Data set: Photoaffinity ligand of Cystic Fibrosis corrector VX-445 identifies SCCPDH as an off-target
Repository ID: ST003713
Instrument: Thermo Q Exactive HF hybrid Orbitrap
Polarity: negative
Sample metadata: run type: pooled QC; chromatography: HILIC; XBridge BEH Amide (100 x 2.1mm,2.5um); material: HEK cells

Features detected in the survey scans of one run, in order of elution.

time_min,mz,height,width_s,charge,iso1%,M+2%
7.08,321.066,2.5e4,6,-,-,-
7.08,345.000,2.4e4,11,-,-,-
7.09,371.066,8.0e4,4,-,-,-
7.09,302.052,5.6e4,6,-,-,-
7.09,190.951,5.6e4,5,-,-,-
7.09,334.970,5.0e4,4,-,-,-
7.09,483.060,3.4e4,4,-,-,-
7.09,244.960,2.0e5,6,-,-,-
7.09,208.962,4.0e4,6,-,-,-
7.09,500.883,2.6e4,4,-,-,-
7.09,481.013,2.5e4,11,-,-,-
7.10,320.062,1.8e5,6,-,-,-
7.11,356.952,8.8e4,5,-,-,-
7.11,378.934,6.4e4,5,-,-,-
7.11,468.945,4.1e4,4,-,-,-
7.11,490.928,3.5e4,4,-,-,-
7.11,342.937,2.5e4,6,-,-,-
7.12,312.947,3.7e4,6,-,-,-
7.12,217.119,3.6e4,7,-,-,-
7.13,230.944,3.3e4,12,-,-,-
7.13,210.910,2.9e4,10,-,-,-
7.14,346.994,2.9e4,9,-,-,-
7.15,178.972,8.4e4,10,-,-,-
7.15,485.202,2.4e4,6,-,-,-
7.18,373.209,1.3e5,6,-,-,-
7.18,434.215,3.7e4,6,-,-,-
7.22,127.051,7.7e4,6,-,-,-
7.25,135.029,1.2e5,4,-,-,-
7.28,430.157,1.3e5,5,1,19,-
7.28,374.094,7.4e4,6,-,-,-
7.28,146.965,6.9e4,11,-,-,-
7.28,192.033,6.4e4,6,-,-,-
7.28,347.075,5.9e4,5,-,-,-
7.29,203.028,2.2e5,9,-,-,-
7.29,231.098,1.9e5,6,1,11,-
7.29,252.025,9.2e4,8,-,-,-
7.29,238.010,7.7e4,10,-,-,-
7.29,215.103,6.2e4,6,-,-,-
7.29,118.044,5.5e4,6,-,-,-
7.29,256.985,3.6e4,10,-,-,-
7.29,307.002,3.4e4,23,-,-,-
7.29,128.996,3.2e4,14,-,-,-
7.29,171.077,3.0e4,7,-,-,-
7.29,276.992,2.9e4,18,-,-,-
7.29,178.006,2.9e4,9,-,-,-
7.29,417.018,2.7e4,12,-,-,-
7.29,72.993,2.4e4,13,-,-,-
7.31,327.079,1.0e5,9,-,-,-
7.31,237.109,8.7e4,6,-,-,-
7.31,176.009,8.6e4,10,-,-,-
7.31,337.034,7.6e4,9,-,-,-
7.31,400.131,7.4e4,8,-,-,-
7.31,327.005,7.0e4,10,-,-,-
7.31,291.029,6.2e4,8,-,-,-
7.31,230.043,6.1e4,7,-,-,-
7.31,290.021,5.2e4,8,-,-,-
7.31,329.003,4.9e4,8,-,-,-
7.31,207.947,4.8e4,12,-,-,-
7.31,216.028,4.6e4,10,-,-,-
7.31,116.928,4.6e4,20,-,-,-
7.31,159.077,4.4e4,6,-,-,-
7.31,304.985,4.4e4,9,-,-,-
7.31,332.032,3.9e4,7,-,-,-
7.31,383.015,3.7e4,15,-,-,-
7.31,215.949,3.4e4,5,-,-,-
7.31,336.993,3.3e4,16,-,-,-
7.31,468.198,3.3e4,4,-,-,-
7.31,468.119,3.0e4,9,-,-,-
7.31,217.013,2.9e4,14,-,-,-
7.31,418.997,2.9e4,14,-,-,-
7.31,194.988,2.9e4,17,-,-,-
7.31,551.127,2.9e4,7,-,-,-
7.31,365.006,2.5e4,12,-,-,-
7.33,378.037,1.3e5,6,1,18,-
7.33,410.087,1.2e5,8,-,-,-
7.33,115.003,9.9e4,10,-,-,-
7.33,245.095,7.1e4,6,-,-,-
7.33,259.979,7.1e4,8,1,21,-
7.33,72.009,5.7e4,7,-,-,-
7.33,185.006,4.5e4,14,-,-,-
7.33,478.074,4.2e4,8,-,-,-
7.33,437.024,3.8e4,12,-,-,-
7.33,152.996,3.7e4,15,-,-,-
7.33,319.002,3.5e4,14,-,-,-
7.33,334.997,3.5e4,16,-,-,-
7.33,389.006,3.3e4,12,-,-,-
7.33,403.021,3.1e4,10,-,-,-
7.33,487.021,3.1e4,12,-,-,-
7.33,245.921,3.0e4,11,-,-,-
7.33,415.021,2.9e4,13,-,-,-
7.33,127.001,2.8e4,13,-,-,-
7.33,393.066,2.7e4,8,-,-,-
7.33,331.022,2.6e4,15,-,-,-
7.33,180.989,2.5e4,9,-,-,-
7.33,275.065,2.5e4,8,-,-,-
7.33,301.012,2.4e4,15,-,-,-
7.33,377.006,2.3e4,17,-,-,-
7.35,173.093,2.0e5,6,-,-,-
7.35,92.996,9.2e4,16,-,-,-
7.35,304.079,8.1e4,6,1,21,-
